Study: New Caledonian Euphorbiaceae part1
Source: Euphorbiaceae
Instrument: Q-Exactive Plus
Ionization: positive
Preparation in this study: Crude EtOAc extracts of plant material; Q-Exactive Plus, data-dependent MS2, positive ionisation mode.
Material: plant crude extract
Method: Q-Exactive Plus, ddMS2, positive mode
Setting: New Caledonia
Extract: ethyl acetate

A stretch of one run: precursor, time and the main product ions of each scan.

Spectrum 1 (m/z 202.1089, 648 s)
|| m/z || Intensität ||
|| 79.0296 || 45 ||
|| 93.0452 || 64 ||
|| 120.0558 || 125 ||
|| 121.0641 || 48 ||
|| 134.0711 || 34 ||
|| 161.0822 || 1000 ||
|| 162.0871 || 38 ||
|| 179.0931 || 50 ||
|| 202.1085 || 125 ||

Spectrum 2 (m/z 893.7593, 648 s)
|| m/z || Intensität ||
|| 451.3758 || 1000 ||
|| 452.3788 || 115 ||
|| 465.3726 || 70 ||
|| 893.7629 || 128 ||

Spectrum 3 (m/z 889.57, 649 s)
|| m/z || Intensität ||
|| 459.2162 || 170 ||
|| 460.2227 || 401 ||
|| 461.2282 || 273 ||
|| 473.2338 || 156 ||
|| 474.2371 || 279 ||
|| 516.2462 || 204 ||
|| 533.2557 || 522 ||
|| 534.2582 || 956 ||
|| 535.2620 || 310 ||
|| 575.2611 || 163 ||
|| 576.2694 || 273 ||
|| 593.2742 || 777 ||
|| 594.2786 || 1000 ||
|| 595.2839 || 362 ||
|| 810.5378 || 161 ||
|| 828.5496 || 790 ||
|| 829.5540 || 519 ||
|| 889.5703 || 496 ||

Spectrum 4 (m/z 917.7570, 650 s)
|| m/z || Intensität ||
|| 474.2046 || 57 ||
|| 475.2086 || 44 ||
|| 493.3849 || 188 ||
|| 501.2243 || 46 ||
|| 503.2432 || 336 ||
|| 517.2204 || 181 ||
|| 529.2255 || 128 ||
|| 535.2324 || 108 ||
|| 537.2520 || 200 ||
|| 538.2484 || 46 ||
|| 547.2333 || 53 ||
|| 552.2340 || 158 ||
|| 561.2437 || 55 ||
|| 565.2440 || 140 ||
|| 830.5317 || 47 ||
|| 857.7328 || 400 ||
|| 858.7295 || 52 ||
|| 917.7555 || 1000 ||

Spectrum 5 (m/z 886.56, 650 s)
|| m/z || Intensität ||
|| 459.2174 || 604 ||
|| 460.2231 || 145 ||
|| 461.2335 || 132 ||
|| 473.2344 || 283 ||
|| 487.2502 || 162 ||
|| 515.2437 || 236 ||
|| 517.2626 || 127 ||
|| 519.2375 || 268 ||
|| 533.2545 || 742 ||
|| 535.2664 || 62 ||
|| 547.2722 || 153 ||
|| 575.2648 || 360 ||
|| 592.2669 || 167 ||
|| 593.2755 || 866 ||
|| 781.5413 || 65 ||
|| 799.5514 || 109 ||
|| 809.5358 || 220 ||
|| 827.5455 || 1000 ||

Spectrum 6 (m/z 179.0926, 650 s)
|| m/z || Intensität ||
|| 56.0137 || 342 ||
|| 68.0500 || 63 ||
|| 95.0607 || 295 ||
|| 96.0557 || 50 ||
|| 97.0398 || 204 ||
|| 109.0764 || 52 ||
|| 110.0717 || 94 ||
|| 112.0869 || 61 ||
|| 120.0557 || 67 ||
|| 121.0760 || 31 ||
|| 136.0866 || 153 ||
|| 137.0821 || 1000 ||
|| 137.1071 || 51 ||
|| 138.1027 || 76 ||
|| 161.0820 || 84 ||
|| 162.1025 || 57 ||
|| 179.0920 || 159 ||

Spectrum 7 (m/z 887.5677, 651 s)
|| m/z || Intensität ||
|| 459.2180 || 507 ||
|| 460.2223 || 176 ||
|| 461.2315 || 167 ||
|| 473.2337 || 392 ||
|| 487.2507 || 191 ||
|| 515.2448 || 267 ||
|| 519.2389 || 157 ||
|| 533.2549 || 730 ||
|| 534.2595 || 158 ||
|| 547.2706 || 168 ||
|| 575.2660 || 382 ||
|| 592.2679 || 189 ||
|| 593.2763 || 811 ||
|| 594.2793 || 151 ||
|| 809.5383 || 210 ||
|| 827.5464 || 1000 ||
|| 828.5510 || 302 ||
|| 887.5677 || 843 ||

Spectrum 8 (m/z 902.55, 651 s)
|| m/z || Intensität ||
|| 459.2165 || 430 ||
|| 460.2251 || 208 ||
|| 473.2337 || 803 ||
|| 487.2520 || 326 ||
|| 492.2537 || 145 ||
|| 503.2454 || 265 ||
|| 515.2443 || 731 ||
|| 519.2380 || 175 ||
|| 531.2363 || 167 ||
|| 547.2729 || 284 ||
|| 575.2653 || 1000 ||
|| 601.2817 || 208 ||
|| 660.2930 || 149 ||
|| 661.3018 || 142 ||
|| 823.5161 || 169 ||
|| 824.5178 || 232 ||
|| 825.5320 || 152 ||
|| 852.5086 || 170 ||

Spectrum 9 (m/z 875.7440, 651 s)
|| m/z || Intensität ||
|| 81.0703 || 207 ||
|| 107.0864 || 94 ||
|| 164.0834 || 139 ||
|| 165.0910 || 548 ||
|| 167.0698 || 103 ||
|| 189.0917 || 155 ||
|| 203.1069 || 196 ||
|| 311.2953 || 371 ||
|| 451.3766 || 1000 ||
|| 479.2608 || 327 ||
|| 480.2584 || 126 ||
|| 805.9424 || 110 ||

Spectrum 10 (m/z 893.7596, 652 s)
|| m/z || Intensität ||
|| 451.3754 || 1000 ||
|| 452.3785 || 119 ||
|| 465.3689 || 91 ||
|| 893.7646 || 152 ||

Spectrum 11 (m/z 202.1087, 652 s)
|| m/z || Intensität ||
|| 79.0295 || 44 ||
|| 93.0452 || 55 ||
|| 120.0557 || 156 ||
|| 121.0638 || 51 ||
|| 134.0715 || 49 ||
|| 161.0821 || 1000 ||
|| 162.0872 || 49 ||
|| 179.0926 || 58 ||
|| 202.1085 || 146 ||

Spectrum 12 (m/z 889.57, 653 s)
|| m/z || Intensität ||
|| 459.2163 || 200 ||
|| 460.2207 || 331 ||
|| 461.2281 || 260 ||
|| 473.2331 || 170 ||
|| 474.2361 || 343 ||
|| 488.2530 || 213 ||
|| 516.2481 || 208 ||
|| 533.2542 || 407 ||
|| 534.2580 || 650 ||
|| 535.2622 || 269 ||
|| 576.2673 || 333 ||
|| 593.2744 || 583 ||
|| 594.2783 || 934 ||
|| 595.2806 || 262 ||
|| 810.5383 || 217 ||
|| 828.5497 || 1000 ||
|| 829.5509 || 511 ||
|| 889.5720 || 560 ||

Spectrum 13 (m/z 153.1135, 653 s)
|| m/z || Intensität ||
|| 58.0658 || 47 ||
|| 59.0611 || 110 ||
|| 68.0499 || 86 ||
|| 70.0657 || 147 ||
|| 71.0609 || 92 ||
|| 85.0764 || 132 ||
|| 95.0607 || 301 ||
|| 97.0761 || 74 ||
|| 109.0763 || 117 ||
|| 110.0715 || 170 ||
|| 111.0803 || 104 ||
|| 111.0919 || 275 ||
|| 112.0873 || 758 ||
|| 122.0715 || 32 ||
|| 126.1025 || 64 ||
|| 135.0912 || 92 ||
|| 136.0869 || 632 ||
|| 153.1133 || 1000 ||

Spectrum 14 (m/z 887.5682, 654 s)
|| m/z || Intensität ||
|| 459.2177 || 376 ||
|| 460.2228 || 140 ||
|| 461.2319 || 133 ||
|| 473.2333 || 267 ||
|| 487.2516 || 161 ||
|| 515.2445 || 188 ||
|| 519.2381 || 125 ||
|| 533.2548 || 861 ||
|| 534.2570 || 177 ||
|| 547.2721 || 143 ||
|| 575.2653 || 300 ||
|| 592.2680 || 258 ||
|| 593.2756 || 1000 ||
|| 594.2778 || 185 ||
|| 809.5355 || 219 ||
|| 827.5470 || 716 ||
|| 828.5486 || 245 ||
|| 887.5676 || 592 ||

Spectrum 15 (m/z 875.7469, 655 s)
|| m/z || Intensität ||
|| 81.0708 || 19 ||
|| 95.0865 || 22 ||
|| 103.0556 || 12 ||
|| 164.0841 || 17 ||
|| 165.0910 || 102 ||
|| 167.0717 || 12 ||
|| 189.0916 || 51 ||
|| 190.0981 || 14 ||
|| 203.1077 || 21 ||
|| 217.1228 || 15 ||
|| 311.2963 || 53 ||
|| 371.8695 || 12 ||
|| 449.3644 || 12 ||
|| 451.3765 || 201 ||
|| 452.3807 || 42 ||
|| 577.8564 || 11 ||
|| 611.2789 || 14 ||
|| 875.7488 || 1000 ||

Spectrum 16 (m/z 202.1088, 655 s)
|| m/z || Intensität ||
|| 79.0294 || 52 ||
|| 93.0450 || 59 ||
|| 120.0558 || 154 ||
|| 121.0640 || 45 ||
|| 134.0713 || 38 ||
|| 145.1012 || 31 ||
|| 161.0821 || 1000 ||
|| 162.0869 || 39 ||
|| 179.0929 || 50 ||
|| 202.1085 || 120 ||

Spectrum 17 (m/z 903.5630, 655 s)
|| m/z || Intensität ||
|| 459.2172 || 446 ||
|| 460.2252 || 1000 ||
|| 461.2303 || 360 ||
|| 473.2340 || 424 ||
|| 487.2487 || 246 ||
|| 492.2523 || 708 ||
|| 503.2436 || 179 ||
|| 505.2182 || 283 ||
|| 515.2436 || 439 ||
|| 519.2398 || 870 ||
|| 520.2427 || 416 ||
|| 533.2527 || 405 ||
|| 547.2723 || 512 ||
|| 548.2717 || 164 ||
|| 575.2666 || 590 ||
|| 593.2737 || 152 ||
|| 606.2868 || 315 ||
|| 635.2849 || 212 ||

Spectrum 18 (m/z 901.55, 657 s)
|| m/z || Intensität ||
|| 69.0703 || 60 ||
|| 489.1957 || 51 ||
|| 499.2117 || 230 ||
|| 517.2217 || 272 ||
|| 518.2259 || 80 ||
|| 527.2103 || 67 ||
|| 529.2230 || 262 ||
|| 545.2177 || 1000 ||
|| 546.2202 || 174 ||
|| 555.2010 || 74 ||
|| 561.2120 || 62 ||
|| 573.2125 || 262 ||
|| 574.2121 || 70 ||
|| 605.2392 || 127 ||
|| 823.5090 || 68 ||

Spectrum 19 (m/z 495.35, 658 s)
|| m/z || Intensität ||
|| 65.9678 || 56 ||
|| 208.8828 || 112 ||
|| 226.8932 || 226 ||
|| 285.8160 || 236 ||
|| 291.8053 || 109 ||
|| 308.8082 || 275 ||
|| 309.8152 || 121 ||
|| 317.2096 || 59 ||
|| 318.7922 || 1000 ||
|| 319.7958 || 146 ||
|| 325.8126 || 235 ||
|| 336.8026 || 937 ||
|| 337.8052 || 133 ||
|| 343.8220 || 55 ||
|| 363.7892 || 160 ||
|| 381.8003 || 146 ||
|| 426.8000 || 118 ||
|| 495.3434 || 156 ||

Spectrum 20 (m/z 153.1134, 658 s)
|| m/z || Intensität ||
|| 59.0610 || 94 ||
|| 68.0500 || 66 ||
|| 70.0657 || 144 ||
|| 71.0609 || 104 ||
|| 83.0608 || 33 ||
|| 85.0764 || 89 ||
|| 95.0608 || 335 ||
|| 97.0762 || 30 ||
|| 109.0762 || 116 ||
|| 110.0716 || 195 ||
|| 111.0801 || 139 ||
|| 111.0919 || 282 ||
|| 112.0873 || 830 ||
|| 122.0713 || 28 ||
|| 126.1023 || 55 ||
|| 135.0914 || 70 ||
|| 136.0869 || 604 ||
|| 153.1134 || 1000 ||

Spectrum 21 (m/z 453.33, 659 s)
|| m/z || Intensität ||
|| 187.0370 || 307 ||
|| 208.8837 || 230 ||
|| 226.8933 || 192 ||
|| 280.8692 || 47 ||
|| 285.8156 || 284 ||
|| 287.8321 || 80 ||
|| 291.8052 || 138 ||
|| 307.8013 || 76 ||
|| 308.8077 || 675 ||
|| 309.8159 || 93 ||
|| 314.8183 || 91 ||
|| 318.7922 || 1000 ||
|| 325.8105 || 302 ||
|| 326.8183 || 194 ||
|| 336.8026 || 847 ||
|| 363.7894 || 150 ||
|| 381.8004 || 158 ||
|| 453.3341 || 82 ||

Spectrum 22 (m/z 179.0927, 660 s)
|| m/z || Intensität ||
|| 56.0138 || 373 ||
|| 68.0499 || 31 ||
|| 95.0607 || 288 ||
|| 97.0399 || 214 ||
|| 97.0761 || 65 ||
|| 110.0713 || 101 ||
|| 120.0555 || 57 ||
|| 121.0755 || 34 ||
|| 136.0869 || 173 ||
|| 137.0821 || 1000 ||
|| 138.1025 || 81 ||
|| 155.9744 || 33 ||
|| 161.0817 || 54 ||
|| 162.1024 || 81 ||
|| 179.0932 || 158 ||
